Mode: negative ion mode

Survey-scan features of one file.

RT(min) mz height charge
3.39 993.071 2.7e2 1
3.39 572.058 2.7e2 -
3.39 962.141 9.7e1 -
3.39 574.052 7.4e1 -
3.39 978.118 6.9e1 -
3.40 447.683 7.7e2 -
3.40 815.149 4.7e2 1
3.40 895.105 4.1e2 1
3.40 447.548 3.9e2 -
3.40 527.008 2.3e2 -
3.40 290.984 1.2e2 -
3.40 259.008 1.1e2 -
3.40 1443.132 9.8e1 1
3.40 248.844 7.7e1 -
3.41 448.041 3.0e3 -
3.41 450.045 3.7e2 -
3.41 948.020 3.4e2 1
3.41 479.040 2.8e2 1
3.41 917.091 1.5e2 1
3.41 919.070 1.4e2 -
3.41 388.072 1.1e2 -
3.41 445.029 7.2e1 -
3.41 933.062 7.1e1 -
3.41 1398.088 6.7e1 1
3.42 463.043 1.3e2 -
3.42 545.968 1.6e2 -
3.43 451.046 2.3e2 -
3.44 223.058 4.2e2 -
3.44 137.018 1.6e2 -
3.45 385.111 1.2e2 1
3.52 388.072 1.2e2 -
3.56 755.196 8.7e1 -
3.69 521.196 6.5e1 1
3.70 508.093 2.5e2 1
3.74 771.192 2.9e2 -
3.74 223.060 7.1e1 -
3.75 739.199 3.2e3 -
3.75 741.212 3.3e2 1
3.75 838.125 1.4e2 -
3.75 837.171 7.4e1 -
